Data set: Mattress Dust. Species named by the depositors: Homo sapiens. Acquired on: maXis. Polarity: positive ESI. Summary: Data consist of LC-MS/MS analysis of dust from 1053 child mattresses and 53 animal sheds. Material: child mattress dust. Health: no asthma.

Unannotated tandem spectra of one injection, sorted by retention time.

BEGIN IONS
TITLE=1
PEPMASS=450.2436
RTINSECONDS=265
133.0890 89
447.2351 61
450.2437 999
END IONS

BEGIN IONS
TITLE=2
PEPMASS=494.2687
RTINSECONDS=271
133.0862 45
144.0746 59
177.1115 60
491.2590 96
491.7644 65
494.2685 999
END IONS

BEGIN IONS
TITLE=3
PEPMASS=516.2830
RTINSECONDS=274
133.0857 100
177.1106 48
513.2767 54
513.7746 67
516.2833 999
END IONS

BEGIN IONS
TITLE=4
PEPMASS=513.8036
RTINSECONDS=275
133.0851 696
177.1120 999
END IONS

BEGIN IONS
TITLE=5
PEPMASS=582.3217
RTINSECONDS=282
133.0849 62
144.0729 61
177.1109 69
582.3225 999
END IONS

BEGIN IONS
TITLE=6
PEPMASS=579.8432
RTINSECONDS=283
133.0855 999
144.0747 734
177.1130 836
END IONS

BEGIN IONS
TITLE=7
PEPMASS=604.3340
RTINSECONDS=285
131.0721 53
133.0877 56
144.0792 90
601.3224 52
604.3348 999
END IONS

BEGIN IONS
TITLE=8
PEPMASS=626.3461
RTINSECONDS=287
133.0865 120
144.0769 57
177.1141 102
623.3197 50
626.3464 999
END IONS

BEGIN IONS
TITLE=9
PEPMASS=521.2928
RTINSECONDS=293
155.0662 34
419.2195 26
521.2924 999
END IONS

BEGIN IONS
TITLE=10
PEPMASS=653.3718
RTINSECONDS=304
653.3719 999
END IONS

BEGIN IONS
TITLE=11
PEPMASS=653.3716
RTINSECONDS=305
653.3718 999
END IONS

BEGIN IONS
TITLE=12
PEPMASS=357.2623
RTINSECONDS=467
296.2951 166
357.2616 999
END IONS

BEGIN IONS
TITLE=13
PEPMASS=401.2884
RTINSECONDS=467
142.9396 37
296.2952 999
297.2975 300
298.3011 34
399.1785 79
401.2876 840
END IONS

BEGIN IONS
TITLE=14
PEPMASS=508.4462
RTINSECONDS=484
196.1310 73
232.0756 63
268.3006 92
295.3128 131
296.3139 69
429.3177 999
430.3235 188
431.3252 53
506.4434 44
508.4435 230
END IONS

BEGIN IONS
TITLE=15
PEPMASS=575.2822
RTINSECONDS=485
149.0263 49
455.3375 103
456.3411 54
573.3862 50
575.2825 999
END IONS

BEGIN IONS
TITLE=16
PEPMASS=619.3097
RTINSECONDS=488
239.0894 26
499.3607 118
500.3651 28
619.3096 999
END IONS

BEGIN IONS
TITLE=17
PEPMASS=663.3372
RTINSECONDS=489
133.0866 29
543.3934 41
663.3353 999
END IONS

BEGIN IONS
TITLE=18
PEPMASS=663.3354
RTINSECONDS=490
543.3865 71
661.4111 20
663.3349 999
END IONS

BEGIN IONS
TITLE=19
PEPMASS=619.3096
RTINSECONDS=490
499.3585 121
617.3561 51
619.3104 999
END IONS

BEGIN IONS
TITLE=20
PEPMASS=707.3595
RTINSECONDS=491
587.4089 71
605.4263 78
606.4302 56
707.3623 999
END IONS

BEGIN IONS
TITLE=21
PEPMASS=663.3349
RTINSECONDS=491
543.3888 53
544.3987 46
663.3356 999
END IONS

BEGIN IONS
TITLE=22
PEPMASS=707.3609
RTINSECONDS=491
587.4057 65
588.4178 33
605.4106 57
606.4341 30
607.4331 71
707.3615 999
END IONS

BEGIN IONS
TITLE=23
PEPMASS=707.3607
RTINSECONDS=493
605.4332 55
707.3604 999
END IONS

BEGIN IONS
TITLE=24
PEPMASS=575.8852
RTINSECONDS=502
133.0835 999
144.0778 994
177.1114 764
289.1635 790
333.1831 810
END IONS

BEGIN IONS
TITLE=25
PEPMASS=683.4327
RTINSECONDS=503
683.4330 999
END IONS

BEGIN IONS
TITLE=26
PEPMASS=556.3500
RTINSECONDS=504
133.0850 47
144.0762 58
177.1143 48
331.1689 41
333.1868 56
377.2216 50
553.3519 67
554.3579 46
556.3493 999
END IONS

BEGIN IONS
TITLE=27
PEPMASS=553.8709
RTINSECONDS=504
133.0872 101
166.0910 74
331.1663 65
333.1898 74
465.2492 60
551.3552 999
552.3585 489
END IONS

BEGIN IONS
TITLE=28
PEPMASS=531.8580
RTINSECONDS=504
133.0870 999
144.0775 411
155.0949 203
166.0909 195
177.1109 431
188.1026 174
221.1359 198
289.1607 407
333.1873 378
375.1989 266
377.2149 304
END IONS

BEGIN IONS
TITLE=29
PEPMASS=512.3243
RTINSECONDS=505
133.0860 55
144.0750 50
177.1107 38
221.1369 22
333.1839 76
377.2172 27
385.1797 25
389.2188 22
419.2219 49
463.2448 34
509.3222 24
509.8126 59
510.3322 27
512.3237 999
END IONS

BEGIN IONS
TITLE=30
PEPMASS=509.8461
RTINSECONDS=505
133.0853 235
144.0764 100
155.0638 65
166.0905 85
171.0621 57
177.1126 183
243.1193 81
289.1629 74
333.1916 136
377.2150 132
389.2218 112
421.2196 82
507.3298 999
508.3327 383
END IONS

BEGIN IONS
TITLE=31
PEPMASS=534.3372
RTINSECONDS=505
133.0891 77
144.0774 105
177.1098 71
333.1889 64
531.3206 50
531.3904 63
534.3370 999
END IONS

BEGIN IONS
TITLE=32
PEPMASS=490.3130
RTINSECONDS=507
133.0865 81
144.0781 32
166.0893 49
177.1129 93
289.1649 57
301.2155 32
333.1888 86
377.2183 64
421.2420 32
481.2622 41
487.3093 33
487.8091 43
488.8116 32
490.3110 999
END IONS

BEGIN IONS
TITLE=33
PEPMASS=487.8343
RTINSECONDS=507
133.0872 999
144.0759 383
166.0889 474
177.1132 886
188.1004 249
221.1398 244
289.1620 441
331.1746 318
333.1875 649
377.2135 741
419.2235 309
435.2162 294
463.2377 322
485.3497 300
END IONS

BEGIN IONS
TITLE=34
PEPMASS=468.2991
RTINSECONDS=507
131.0694 23
133.0873 54
144.0762 42
166.0889 25
177.1121 80
289.1613 45
333.1888 35
377.2159 31
385.1767 28
463.2462 27
465.2965 33
466.3077 23
466.7855 26
468.2990 999
END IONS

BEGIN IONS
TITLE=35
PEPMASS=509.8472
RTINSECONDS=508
287.1440 30
507.3292 999
508.3323 423
END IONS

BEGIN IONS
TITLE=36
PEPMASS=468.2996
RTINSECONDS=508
133.0850 31
144.0782 55
166.0890 42
177.1107 63
221.1405 29
265.1699 23
289.1655 30
333.1866 83
375.2000 38
377.2160 36
385.1803 40
465.3009 49
465.7965 26
468.2984 999
END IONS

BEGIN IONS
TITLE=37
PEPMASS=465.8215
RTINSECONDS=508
133.0862 164
144.0772 90
156.0793 45
177.1077 58
199.0934 42
289.1647 95
333.1912 127
337.1624 43
375.2035 43
377.2079 69
385.1762 37
437.2399 52
463.3038 999
464.3061 655
END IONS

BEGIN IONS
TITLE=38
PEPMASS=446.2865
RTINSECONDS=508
133.0877 76
144.0798 26
177.1116 37
289.1604 44
333.1890 32
375.1964 37
377.2172 56
393.2047 33
429.2804 29
437.2380 49
443.2827 25
443.3332 25
444.2840 28
446.2856 999
END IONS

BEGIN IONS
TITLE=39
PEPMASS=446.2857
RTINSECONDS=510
133.0859 120
144.0750 70
177.1121 71
289.1638 55
333.1922 134
377.2092 50
421.2513 64
443.2832 50
443.7818 59
444.2695 54
444.3303 53
446.2840 999
END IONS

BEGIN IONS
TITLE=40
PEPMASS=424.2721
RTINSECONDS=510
133.0871 72
333.1926 78
385.1758 92
399.2599 55
421.2583 50
421.7601 64
424.2712 999
END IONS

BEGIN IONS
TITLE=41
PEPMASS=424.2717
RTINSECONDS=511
135.1150 31
233.0690 35
324.3252 999
325.3332 49
424.2712 211
END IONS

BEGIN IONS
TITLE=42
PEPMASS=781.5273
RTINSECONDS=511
133.0852 18
781.5284 999
END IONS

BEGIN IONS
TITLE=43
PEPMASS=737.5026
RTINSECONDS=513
133.0888 5
737.5020 999
END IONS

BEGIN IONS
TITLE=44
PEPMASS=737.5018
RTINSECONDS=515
737.5023 999
END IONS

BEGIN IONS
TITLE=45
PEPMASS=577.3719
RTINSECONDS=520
575.4122 422
577.3724 999
END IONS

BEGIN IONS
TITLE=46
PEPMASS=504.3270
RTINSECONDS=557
133.0865 68
144.0768 63
177.1110 78
188.1001 39
333.1900 103
377.2101 58
419.2234 41
501.3097 42
501.3780 85
502.3710 92
504.3277 999
END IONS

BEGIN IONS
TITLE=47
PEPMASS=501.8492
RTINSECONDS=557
133.0862 999
144.0757 355
166.0892 413
177.1107 805
289.1599 419
333.1861 799
377.2144 380
419.2152 480
481.2639 632
END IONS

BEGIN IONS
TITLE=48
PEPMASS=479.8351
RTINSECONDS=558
133.0849 999
144.0768 765
166.0892 303
177.1114 919
289.1595 374
333.1874 388
377.2155 561
END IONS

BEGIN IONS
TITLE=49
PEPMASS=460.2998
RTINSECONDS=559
133.0850 70
144.0758 108
166.0898 68
177.1113 78
333.1864 81
460.2997 999
END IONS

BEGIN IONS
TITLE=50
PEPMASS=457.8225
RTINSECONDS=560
133.0849 999
144.0787 958
166.0874 683
177.1128 605
289.1620 483
333.1890 936
377.2119 479
437.2273 539
END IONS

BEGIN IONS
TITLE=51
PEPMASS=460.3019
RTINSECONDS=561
133.0875 74
144.0745 65
177.1140 60
289.1633 79
460.2986 999
END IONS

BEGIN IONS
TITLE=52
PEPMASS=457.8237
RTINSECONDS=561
133.0882 865
144.0777 531
177.1124 762
289.1669 566
333.1859 999
377.2170 767
419.2233 820
437.2295 504
END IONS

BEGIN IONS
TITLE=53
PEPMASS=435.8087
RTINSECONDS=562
377.2188 999
END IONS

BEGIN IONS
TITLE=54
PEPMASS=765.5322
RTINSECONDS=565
133.0846 21
765.5332 999
END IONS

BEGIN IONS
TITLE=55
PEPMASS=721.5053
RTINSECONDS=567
721.5067 999
END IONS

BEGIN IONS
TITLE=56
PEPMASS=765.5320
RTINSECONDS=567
765.5335 999
765.6456 47
END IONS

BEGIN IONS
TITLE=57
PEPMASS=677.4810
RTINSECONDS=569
283.2631 9
677.4815 999
END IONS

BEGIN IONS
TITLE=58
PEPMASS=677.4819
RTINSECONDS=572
133.0853 12
677.4818 999
END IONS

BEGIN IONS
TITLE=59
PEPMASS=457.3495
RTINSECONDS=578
250.0830 41
457.3495 999
END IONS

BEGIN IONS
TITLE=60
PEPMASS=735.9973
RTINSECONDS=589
133.0864 635
134.0935 265
144.0777 710
166.0907 452
177.1122 999
188.1042 582
210.1211 367
221.1379 279
333.1872 407
377.2158 402
421.2365 582
END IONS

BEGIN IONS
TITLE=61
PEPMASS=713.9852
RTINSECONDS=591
133.0866 999
144.0767 320
166.0911 403
177.1125 483
188.1049 612
199.1179 323
221.1415 409
289.1646 294
333.1858 655
357.3377 291
377.2190 558
419.2229 294
421.2336 371
END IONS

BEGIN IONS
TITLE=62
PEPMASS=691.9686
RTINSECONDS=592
102.0674 288
131.0701 247
133.0868 999
134.0868 192
144.0774 843
166.0887 799
177.1118 727
188.1040 445
210.1127 256
221.1372 335
311.2997 240
322.2464 314
377.2167 264
END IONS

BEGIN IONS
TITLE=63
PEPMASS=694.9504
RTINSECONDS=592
133.0863 54
144.0758 47
166.0839 45
177.1129 92
188.1045 44
221.1354 51
289.1573 43
377.2155 78
691.4924 51
692.5103 84
694.9492 999
END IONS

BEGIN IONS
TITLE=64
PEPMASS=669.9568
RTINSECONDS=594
102.0677 206
124.0795 211
133.0854 895
144.0757 674
155.0992 293
166.0899 927
177.1118 999
178.1110 238
210.1185 259
221.1400 280
289.1628 230
333.1871 346
377.2132 372
463.2526 214
END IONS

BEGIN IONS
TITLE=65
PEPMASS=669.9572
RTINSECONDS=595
124.0787 374
133.0859 999
144.0769 685
166.0916 749
175.0991 306
177.1131 751
178.1214 288
188.1062 422
210.1160 329
221.1402 299
322.7398 486
333.1892 468
377.2152 392
455.3275 296
END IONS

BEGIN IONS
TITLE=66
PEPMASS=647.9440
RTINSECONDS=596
133.0870 999
144.0767 904
166.0908 554
177.1125 665
188.1033 269
221.1380 475
254.1428 187
265.1634 234
289.1611 191
300.2300 210
377.2157 264
421.2351 205
551.3034 207
613.3395 226
END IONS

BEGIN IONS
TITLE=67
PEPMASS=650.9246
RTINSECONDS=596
133.0874 34
144.0790 85
166.0905 66
177.1118 53
188.1037 29
334.1891 28
377.2123 38
378.2240 40
421.2412 28
647.4673 93
648.4735 77
650.9233 999
END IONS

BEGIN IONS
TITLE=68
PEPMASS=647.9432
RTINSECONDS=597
133.0851 863
144.0761 954
166.0879 600
177.1119 999
188.1010 490
221.1368 350
333.1935 446
375.1929 226
377.2144 478
413.2789 289
421.2328 210
441.3142 393
END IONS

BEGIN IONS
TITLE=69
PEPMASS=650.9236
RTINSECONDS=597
133.0874 68
166.0877 85
177.1122 46
210.1128 47
283.2638 51
333.1932 91
375.1893 60
377.2153 53
647.4689 245
648.4704 220
650.9229 999
END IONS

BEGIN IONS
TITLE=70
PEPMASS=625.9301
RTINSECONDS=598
124.0812 200
133.0859 646
144.0774 935
166.0888 453
177.1119 999
188.1057 262
199.0938 218
210.1142 240
221.1390 367
289.1648 242
313.3045 242
333.1868 377
377.2140 473
419.2239 223
END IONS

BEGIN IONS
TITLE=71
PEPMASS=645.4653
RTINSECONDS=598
133.0859 999
144.0782 354
177.1134 735
377.2122 287
625.4754 317
626.4919 254
END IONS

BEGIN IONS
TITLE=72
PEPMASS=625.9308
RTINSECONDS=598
117.0886 264
133.0856 999
144.0761 639
166.0885 423
177.1128 918
210.1193 296
283.2605 451
333.1861 474
375.1993 349
377.2138 284
421.2369 254
427.2981 238
463.2519 252
485.3411 241
END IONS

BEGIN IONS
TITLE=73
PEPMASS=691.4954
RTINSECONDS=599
691.4948 999
END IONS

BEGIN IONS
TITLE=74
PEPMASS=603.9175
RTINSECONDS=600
102.0666 265
133.0862 999
144.0766 307
166.0884 245
177.1129 485
188.1035 114
221.1374 210
333.1910 221
375.2008 162
377.2136 332
421.2428 145
422.2476 162
485.3381 154
569.3064 129
END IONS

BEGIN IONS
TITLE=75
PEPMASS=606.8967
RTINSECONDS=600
133.0869 47
144.0779 36
166.0874 33
177.1095 67
334.1960 31
377.2098 36
421.2382 34
463.2482 32
603.4435 529
604.4468 537
606.8950 999
END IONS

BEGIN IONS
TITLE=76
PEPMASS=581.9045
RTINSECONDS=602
122.0607 213
133.0869 944
144.0775 682
166.0893 398
177.1119 999
178.1172 171
188.1038 353
221.1384 431
283.2632 640
284.2660 198
289.1611 183
309.1847 170
377.2141 448
569.3091 167
END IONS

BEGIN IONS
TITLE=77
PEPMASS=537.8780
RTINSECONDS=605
133.0854 999
134.0887 236
144.0770 586
146.0918 236
166.0894 255
177.1121 668
221.1385 216
283.2631 320
333.1884 328
377.2153 534
419.2272 195
421.2366 378
471.3232 199
525.2863 306
END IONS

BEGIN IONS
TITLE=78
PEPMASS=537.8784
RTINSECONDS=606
133.0869 999
144.0757 562
166.0911 319
177.1117 726
188.1048 278
289.1631 209
333.1888 559
375.1939 184
377.2137 454
378.2131 184
419.2206 223
421.2405 207
525.2833 325
529.3634 197
END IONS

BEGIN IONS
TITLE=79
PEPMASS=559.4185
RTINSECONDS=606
133.0865 18
559.4179 999
END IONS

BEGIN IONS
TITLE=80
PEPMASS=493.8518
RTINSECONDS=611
133.0875 762
144.0800 518
177.1129 999
377.2134 887
481.2608 552
END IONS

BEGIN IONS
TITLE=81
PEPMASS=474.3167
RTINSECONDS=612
144.0768 75
166.0866 54
377.2094 63
397.3299 59
471.3646 744
472.3665 537
474.3138 999
END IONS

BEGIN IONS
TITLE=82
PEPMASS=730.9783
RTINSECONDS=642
133.0867 76
144.0751 67
419.2264 62
730.9782 999
END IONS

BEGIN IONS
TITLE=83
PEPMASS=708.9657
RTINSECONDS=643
133.0842 44
144.0749 102
166.0857 82
177.1129 63
188.1030 65
232.1237 67
378.2231 36
419.2224 50
469.3529 40
708.9645 999
END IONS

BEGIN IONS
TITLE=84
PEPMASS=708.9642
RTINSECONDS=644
133.0844 53
144.0752 105
166.0879 47
177.1149 68
188.1026 43
377.2221 43
515.3487 35
708.9644 999
END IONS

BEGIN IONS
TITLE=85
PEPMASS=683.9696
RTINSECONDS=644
133.0842 999
144.0782 380
166.0876 295
177.1134 418
188.1015 214
232.1291 220
333.1900 238
377.2166 311
END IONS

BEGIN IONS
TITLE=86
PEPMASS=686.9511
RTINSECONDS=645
133.0872 108
144.0773 133
166.0901 78
177.1126 116
188.1007 70
221.1367 64
333.1916 29
375.1977 27
377.2124 38
419.2249 39
421.2391 30
441.3227 33
471.3244 31
686.9477 999
END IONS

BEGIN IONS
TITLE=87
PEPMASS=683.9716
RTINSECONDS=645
133.0862 999
144.0781 636
166.0894 279
177.1132 896
188.1044 501
210.1143 159
221.1402 185
232.1266 215
333.1866 279
334.1985 179
375.2037 282
377.2115 461
421.2397 301
529.3726 164
END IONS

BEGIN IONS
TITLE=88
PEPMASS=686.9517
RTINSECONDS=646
133.0857 74
144.0759 64
166.0899 66
177.1130 48
188.1048 76
210.1219 30
377.2130 45
421.2368 46
463.2556 31
471.3299 29
686.9503 999
END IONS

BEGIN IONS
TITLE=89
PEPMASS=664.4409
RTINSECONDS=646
133.0871 52
144.0776 54
166.0919 41
177.1134 51
221.1422 24
333.1895 29
377.2152 46
471.3256 24
664.4367 999
END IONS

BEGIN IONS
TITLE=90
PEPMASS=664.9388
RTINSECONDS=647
133.0879 63
144.0767 102
166.0884 41
177.1126 88
188.1027 44
210.1155 44
221.1423 50
232.1245 28
334.1871 26
341.3409 24
377.2135 24
421.2340 37
657.3673 40
664.9372 999
END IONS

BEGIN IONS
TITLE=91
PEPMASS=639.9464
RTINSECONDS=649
133.0864 999
134.0917 200
144.0763 984
166.0918 560
177.1138 730
188.1030 634
221.1377 577
333.1867 382
377.2114 393
421.2362 236
455.3297 260
457.3028 201
463.2499 287
613.3391 287
END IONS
